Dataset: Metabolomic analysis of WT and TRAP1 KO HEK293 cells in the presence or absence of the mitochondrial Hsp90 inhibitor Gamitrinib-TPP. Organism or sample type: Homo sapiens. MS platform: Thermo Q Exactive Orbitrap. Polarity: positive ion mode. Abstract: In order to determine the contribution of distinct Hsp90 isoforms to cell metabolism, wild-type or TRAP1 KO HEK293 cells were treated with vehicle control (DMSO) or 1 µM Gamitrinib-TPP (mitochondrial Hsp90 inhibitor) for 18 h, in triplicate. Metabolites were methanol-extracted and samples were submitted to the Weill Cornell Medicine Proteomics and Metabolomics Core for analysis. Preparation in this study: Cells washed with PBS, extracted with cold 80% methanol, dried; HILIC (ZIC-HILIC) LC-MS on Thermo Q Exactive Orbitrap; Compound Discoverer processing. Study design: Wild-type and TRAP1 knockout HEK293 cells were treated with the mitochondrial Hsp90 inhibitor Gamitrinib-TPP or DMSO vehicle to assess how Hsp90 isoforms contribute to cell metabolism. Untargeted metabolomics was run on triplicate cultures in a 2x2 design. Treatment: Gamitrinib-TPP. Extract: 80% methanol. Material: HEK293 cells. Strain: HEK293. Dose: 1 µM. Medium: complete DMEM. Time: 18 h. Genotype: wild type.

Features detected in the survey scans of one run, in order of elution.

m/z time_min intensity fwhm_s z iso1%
267.071 16.48 5.3e4 30 - -
147.121 16.48 4.7e4 20 - -
273.079 16.48 3.7e4 35 - -
130.091 16.48 3.6e4 24 - -
367.031 16.48 3.3e4 33 - -
363.046 16.48 3.0e4 29 - -
389.013 16.48 2.4e4 30 - -
147.118 16.51 1.1e5 25 - -
425.015 16.51 4.0e4 33 - -
231.069 16.51 3.8e4 35 - -
130.090 16.51 3.0e4 26 - -
229.103 16.53 4.3e4 31 - -
149.023 16.53 2.1e4 208 - -
483.005 16.55 2.2e4 39 - -
225.090 16.55 1.8e4 26 - -
115.075 16.59 1.7e4 385 - -
107.070 16.68 2.0e4 221 - -
164.107 16.70 2.2e4 390 - -
136.089 16.72 3.1e4 386 - -
149.071 16.72 1.7e4 371 - -
175.111 16.75 1.9e5 13 - -
122.060 16.77 1.7e4 357 - -
116.118 16.79 2.9e4 367 - -
184.133 16.79 1.8e4 329 - -
382.865 16.79 1.7e4 55 - -
185.128 16.79 1.7e4 13 - -
175.108 16.81 8.5e4 28 - -
146.092 16.81 1.8e4 55 - -
164.143 16.83 2.0e4 386 - -
168.123 16.85 3.5e4 392 - -
175.105 16.85 3.5e4 31 - -
108.057 16.85 1.7e4 314 - -
185.059 16.85 1.6e4 156 - -
175.125 16.88 2.0e5 32 - -
158.165 16.88 9.9e4 239 - -
154.123 16.88 2.1e4 389 - -
184.046 16.88 2.0e4 171 - -
216.160 16.88 1.9e4 380 - -
331.002 16.88 1.8e4 237 - -
175.111 16.90 2.6e5 27 - -
191.164 16.90 2.4e4 169 - -
175.129 16.92 9.6e4 27 - -
70.065 16.92 6.2e4 21 - -
159.065 16.92 2.7e4 300 - -
129.054 16.92 1.8e4 372 - -
158.092 16.94 2.6e5 30 1 9
373.322 16.94 3.0e4 433 - -
157.108 16.94 2.9e4 31 - -
166.107 16.94 2.8e4 432 - -
171.138 16.94 2.7e4 319 - -
279.092 16.94 2.5e4 36 - -
186.185 16.94 2.2e4 387 - -
178.986 16.94 1.7e4 18 - -
125.060 16.94 1.6e4 163 - -
475.053 16.96 1.1e5 14 1 15
127.098 16.96 1.1e5 30 - -
173.104 16.96 4.3e4 28 - -
125.107 16.96 3.1e4 436 - -
129.113 16.96 2.5e4 32 - -
373.055 16.96 2.5e4 27 - -
150.128 16.96 1.7e4 386 - -
129.139 16.98 1.7e4 70 - -
219.083 17.00 1.9e5 27 1 7
175.131 17.00 4.9e4 35 - -
497.035 17.00 3.9e4 14 - -
355.086 17.00 3.1e4 23 - -
253.096 17.00 2.8e4 22 - -
259.075 17.00 2.3e4 27 - -
395.037 17.00 2.2e4 19 - -
174.088 17.00 2.1e4 55 - -
257.109 17.00 2.0e4 10 - -
415.036 17.00 1.9e4 19 - -
437.018 17.00 1.7e4 21 - -
168.138 17.00 1.7e4 126 - -
317.059 17.03 8.1e4 24 - -
213.075 17.03 3.3e4 27 - -
179.090 17.03 3.0e4 27 - -
177.126 17.03 3.0e4 32 - -
185.092 17.03 1.6e4 319 - -
175.112 17.05 2.3e5 13 - -
295.077 17.05 1.1e5 26 - -
70.065 17.05 5.5e4 16 - -
112.087 17.05 4.8e4 47 - -
110.060 17.05 3.4e4 436 - -
339.041 17.05 3.2e4 25 - -
235.057 17.05 2.5e4 23 - -
166.054 17.07 3.0e4 247 - -
175.113 17.09 1.7e5 9 - -
242.907 17.09 5.0e4 143 - -
124.938 17.09 2.0e4 155 - -
180.904 17.11 6.1e4 152 - -
259.190 17.13 3.0e4 405 - -
140.082 17.13 2.1e4 389 - -
128.082 17.13 2.0e4 106 - -
164.930 17.18 2.8e5 246 - -
152.128 17.18 2.8e4 252 - -
202.144 17.20 1.6e4 352 - -
118.123 17.22 1.8e4 370 - -
129.127 17.24 1.8e4 352 - -
220.925 17.26 1.8e5 246 - -
243.983 17.26 2.7e4 150 - -
393.297 17.33 8.8e4 5 1 21
230.231 17.33 2.0e4 339 - -
173.165 17.33 1.9e4 108 - -
175.113 17.37 3.8e4 13 - -
189.135 17.42 2.8e5 26 1 7
276.071 17.42 3.3e4 16 - -
194.045 17.42 3.0e4 13 - -
486.001 17.44 3.3e4 16 - -
581.974 17.44 2.0e4 14 - -
403.997 17.44 1.7e4 12 - -
366.041 17.46 2.7e5 17 1 12
388.022 17.46 8.6e4 17 1 16
382.014 17.46 3.6e4 17 - -
410.004 17.46 2.7e4 20 - -
687.111 17.46 2.6e4 12 - -
549.981 17.46 2.6e4 16 - -
541.996 17.46 2.3e4 14 - -
464.004 17.46 2.2e4 16 - -
153.066 17.46 1.7e4 160 - -
309.129 17.46 1.6e4 100 - -
360.032 17.48 1.5e5 13 1 15
304.066 17.48 9.8e4 16 1 16
464.018 17.48 8.9e4 17 1 13
665.128 17.48 5.5e4 10 1 27
339.103 17.48 3.4e4 14 - -
286.056 17.48 2.4e4 14 - -
100.051 17.48 2.0e4 386 - -
212.055 17.48 1.9e4 16 - -
258.061 17.48 1.7e4 13 - -
139.075 17.50 1.7e4 385 - -
164.136 17.53 2.8e4 393 - -
157.086 17.53 1.9e4 193 - -
407.054 17.53 1.9e4 12 - -
142.123 17.57 5.8e4 433 - -
143.107 17.66 1.8e4 366 - -
402.875 17.72 2.5e4 86 - -
456.858 17.77 2.2e4 135 - -
392.287 17.79 3.0e4 433 - -
380.894 17.88 1.8e4 147 - -
103.087 17.90 1.6e5 345 - -
320.218 17.90 4.0e4 54 - -
109.076 17.90 2.2e4 392 - -
327.008 17.92 4.9e4 402 - -
298.903 18.01 3.7e4 143 - -
324.899 18.12 2.4e4 121 - -
427.932 18.12 2.2e4 131 - -
309.095 18.12 1.8e4 100 - -
320.884 18.14 2.2e4 92 - -
366.881 18.16 2.0e4 129 - -
234.077 18.19 8.4e4 310 - -
355.944 18.19 1.9e4 146 - -
246.922 18.21 5.2e4 148 - -
244.933 18.23 2.1e4 129 - -
368.906 18.23 1.7e4 83 - -
346.881 18.32 2.6e4 94 - -
146.118 18.32 1.6e4 349 - -
287.948 18.34 2.2e4 92 - -
311.945 18.36 2.6e4 86 - -
88.112 18.41 2.1e5 475 - -
424.858 18.41 3.0e4 87 - -
304.899 18.43 2.3e4 89 - -
89.071 18.47 4.8e4 433 - -
313.934 18.47 1.9e4 113 - -
135.102 18.52 6.3e4 385 - -
370.982 18.52 3.6e4 133 - -
274.994 18.52 2.3e4 78 - -
141.091 18.52 2.2e4 393 - -
338.884 18.52 2.2e4 89 - -
284.960 18.54 1.8e4 150 - -
335.945 18.56 2.1e4 102 - -
224.088 18.58 2.4e4 143 - -
468.854 18.58 2.1e4 87 - -
432.888 18.60 4.7e4 130 - -
281.968 18.60 1.9e4 102 - -
78.956 18.60 1.9e4 158 - -
293.989 18.63 6.3e4 119 - -
153.066 18.63 1.7e4 36 - -
298.944 18.65 5.7e4 115 - -
245.071 18.65 3.2e4 99 - -
331.944 18.65 3.0e4 120 - -
250.051 18.65 1.6e4 73 - -
180.159 18.69 7.8e4 415 - -
206.027 18.69 4.8e4 144 - -
400.887 18.71 4.2e4 85 1 24
299.978 18.74 1.8e4 87 - -
240.011 18.78 7.2e4 144 - -
239.027 18.78 2.0e4 142 - -
261.121 18.80 3.3e4 95 - -
652.842 18.80 1.9e4 79 - -
106.972 18.80 1.8e4 154 - -
264.011 18.82 5.9e4 142 - -
222.005 18.82 3.8e4 144 - -
226.988 18.82 1.9e4 52 - -
389.977 18.82 1.8e4 106 - -
346.982 18.85 7.3e4 107 - -
198.001 18.85 5.8e4 144 - -
216.012 18.85 3.6e4 94 - -
414.877 18.85 2.7e4 87 - -
275.978 18.87 7.6e4 154 - -
228.064 18.87 2.4e4 77 - -
116.143 18.87 1.8e4 380 - -
352.971 18.89 3.6e4 81 - -
536.862 18.89 2.7e4 78 1 40
377.925 18.89 1.9e4 146 - -
144.927 18.91 9.7e4 91 - -
278.903 18.91 4.4e4 95 - -
447.925 18.91 2.0e4 69 - -
323.910 18.91 2.0e4 91 - -
334.961 18.91 1.6e4 89 - -
236.113 18.94 7.1e4 432 - -
375.937 18.94 5.7e4 92 - -
258.022 18.94 3.8e4 128 - -
146.019 18.94 3.5e4 152 - -
532.847 18.94 1.9e4 86 - -
262.982 18.94 1.8e4 117 - -
247.004 18.96 5.5e4 116 - -
453.880 18.96 2.8e4 79 - -
246.933 18.96 2.7e4 131 - -
418.893 18.96 2.4e4 92 - -
202.056 18.96 2.2e4 137 - -
315.971 18.96 2.1e4 79 - -
204.923 18.96 2.0e4 92 - -
206.027 20.70 6.4e4 8 1 9
199.039 20.70 6.0e4 15 - -
225.072 20.70 5.7e4 12 - -
222.005 20.70 5.5e4 8 - -
186.995 20.70 5.1e4 8 - -
241.049 20.70 4.8e4 15 - -
198.989 20.70 3.6e4 5 - -
329.006 20.70 2.4e4 5 - -
146.165 20.70 1.9e4 10 - -
307.062 20.70 1.8e4 7 - -
327.008 20.70 1.8e4 5 - -
136.062 20.72 2.2e5 7 1 7
142.035 20.72 9.7e4 8 1 5
158.012 20.72 9.3e4 12 1 4
247.004 20.72 5.8e4 7 - -
262.982 20.72 4.5e4 7 - -
130.050 20.72 3.8e4 5 - -
160.045 20.72 3.7e4 7 1 17
184.045 20.72 2.6e4 8 1 14
200.023 20.72 2.6e4 8 - -
180.978 20.72 2.4e4 7 - -
143.036 20.72 2.4e4 8 - -
209.052 20.72 2.4e4 8 - -
234.077 20.72 2.1e4 8 - -
165.051 20.74 2.8e5 14 1 5
181.028 20.74 1.5e5 14 - -
183.061 20.74 9.7e4 14 1 4
212.095 20.74 9.7e4 12 1 7
118.086 20.74 8.6e4 8 1 5
202.056 20.74 5.3e4 8 1 8
171.113 20.74 4.2e4 8 - -
166.052 20.74 3.4e4 10 1 15
206.077 20.74 3.3e4 14 - -
124.024 20.74 2.9e4 8 - -
247.094 20.74 1.9e4 12 - -
192.944 20.74 1.8e4 10 - -
227.926 20.74 1.7e4 8 - -
83.060 20.77 3.6e4 5 - -
85.076 20.77 3.2e4 5 - -
222.055 20.77 3.0e4 15 1 13
128.954 20.77 2.2e4 11 - -
84.081 20.79 9.7e4 7 - -
102.055 20.79 8.8e4 5 - -
114.073 20.81 1.2e5 10 1 6
98.071 20.86 2.6e5 11 1 5
84.081 20.86 2.2e5 4 1 7
114.091 20.86 2.1e5 10 - -
102.055 20.86 1.9e5 4 1 3
158.154 20.86 1.7e5 19 1 9
142.948 20.86 1.5e5 14 - -
101.096 20.86 1.1e5 7 1 9
297.082 20.86 8.6e4 11 - -
145.097 20.86 8.4e4 8 1 8
223.064 20.86 8.0e4 14 - -
130.050 20.86 7.8e4 7 - -
83.060 20.86 7.8e4 6 - -
81.045 20.86 7.6e4 12 - -
85.076 20.86 6.4e4 6 - -
87.080 20.86 5.5e4 8 1 3
123.079 20.86 5.0e4 6 1 8
129.127 20.86 5.0e4 10 1 8
179.093 20.86 4.9e4 8 1 7
156.077 20.86 4.7e4 8 - -
71.086 20.86 4.2e4 8 - -
98.096 20.86 4.2e4 11 - -
74.096 20.86 4.0e4 12 - -
100.063 20.86 4.0e4 7 - -
130.159 20.86 3.7e4 11 - -
118.050 20.86 3.6e4 8 - -
87.092 20.86 3.3e4 12 - -
133.061 20.86 3.3e4 8 - -
163.133 20.86 3.3e4 11 - -
140.032 20.86 3.2e4 10 - -
104.071 20.86 3.1e4 14 - -
101.071 20.86 3.0e4 8 - -
90.073 20.86 3.0e4 12 - -
99.055 20.86 2.9e4 11 - -
178.109 20.86 2.8e4 8 1 6
173.006 20.86 2.8e4 8 - -
161.082 20.86 2.8e4 8 - -
151.024 20.86 2.5e4 8 - -
126.016 20.86 2.4e4 7 - -
137.082 20.86 2.4e4 10 - -
168.050 20.86 2.3e4 8 - -
128.118 20.86 2.3e4 10 - -
149.082 20.86 2.2e4 11 - -
104.034 20.86 2.2e4 7 - -
99.079 20.86 2.2e4 12 - -
184.073 20.86 2.1e4 8 - -
75.055 20.86 2.0e4 11 - -
76.039 20.86 2.0e4 8 - -
158.922 20.86 1.9e4 11 - -
85.040 20.86 1.9e4 12 - -
176.962 20.86 1.8e4 6 - -
126.103 20.86 1.8e4 8 - -
130.086 20.86 1.8e4 8 - -
262.907 20.86 1.8e4 12 - -
298.081 20.86 1.7e4 11 - -
111.092 20.86 1.6e4 12 - -
215.158 20.90 2.7e4 7 - -
229.227 20.90 2.7e4 6 - -
388.342 20.95 1.8e5 12 1 25
142.948 20.95 1.6e5 12 - -
140.002 20.95 6.9e4 6 - -
158.013 20.95 6.1e4 11 - -
327.008 20.95 2.4e4 6 - -
329.005 20.95 2.3e4 12 - -
130.086 20.95 2.0e4 12 - -
203.053 20.95 1.8e4 6 - -
269.976 21.02 7.4e4 7 - -
347.954 21.02 6.0e4 8 - -
128.954 21.02 3.9e4 7 - -
352.909 21.02 2.8e4 7 1 24
407.920 21.02 2.5e4 7 - -
130.050 21.04 1.3e5 8 1 7
147.113 21.04 4.4e4 12 1 8
198.943 21.04 1.8e4 12 - -
329.943 21.04 1.6e4 12 - -
147.076 21.06 1.2e5 12 - -
148.060 21.06 7.8e4 12 - -
98.071 21.20 4.8e4 8 - -
84.081 21.22 4.0e4 8 - -
142.948 21.25 1.6e5 5 - -
147.113 21.25 4.6e4 5 1 8
128.954 21.25 3.7e4 14 - -
158.013 21.25 2.8e4 11 - -
262.907 21.25 2.3e4 12 - -
130.086 21.25 2.2e4 12 - -
85.076 21.27 9.2e4 5 - -
118.086 21.27 5.7e4 7 - -
104.071 21.27 5.0e4 7 - -
74.096 21.27 4.6e4 8 - -
84.044 21.27 3.0e4 7 - -
107.967 21.27 2.5e4 7 - -
101.071 21.27 2.5e4 8 - -
102.091 21.27 2.2e4 8 - -
104.992 21.27 2.1e4 12 - -
75.055 21.27 1.8e4 8 - -
76.039 21.27 1.8e4 10 - -
199.039 21.27 1.7e4 10 - -
117.066 21.27 1.6e4 10 - -
74.060 21.29 2.3e4 7 - -
101.096 21.29 2.2e4 11 - -
140.002 21.34 2.9e4 11 - -
308.091 21.36 2.3e4 16 - -
329.005 21.36 2.1e4 15 - -
425.931 21.36 2.1e4 15 - -
407.920 21.36 2.1e4 12 - -
313.983 21.36 1.7e4 15 - -
318.939 21.36 1.7e4 21 - -
84.079 21.43 5.1e4 18 - -
146.129 21.50 3.0e5 5 - -
123.055 21.50 3.0e5 20 - -
202.082 21.50 2.9e5 8 - -
176.118 21.50 2.9e5 16 - -
156.102 21.50 2.8e5 6 - -
183.124 21.50 2.8e5 6 - -
170.081 21.50 2.7e5 6 - -
247.092 21.50 2.7e5 6 - -
148.108 21.50 2.7e5 5 - -
174.113 21.50 2.6e5 8 - -
156.066 21.50 2.6e5 8 - -
112.076 21.50 2.5e5 19 - -
140.032 21.50 2.5e5 8 - -
140.070 21.50 2.4e5 9 - -
153.102 21.50 2.3e5 6 - -
281.050 21.50 2.3e5 16 - -
187.119 21.50 2.2e5 8 - -
148.072 21.50 2.1e5 5 - -
194.103 21.50 2.1e5 6 - -
199.119 21.50 2.0e5 5 - -
168.077 21.50 1.9e5 6 - -
154.086 21.50 1.8e5 9 - -
243.134 21.50 1.6e5 4 - -
137.071 21.50 1.6e5 9 - -
88.084 21.50 1.5e5 15 - -
112.039 21.50 1.5e5 9 - -
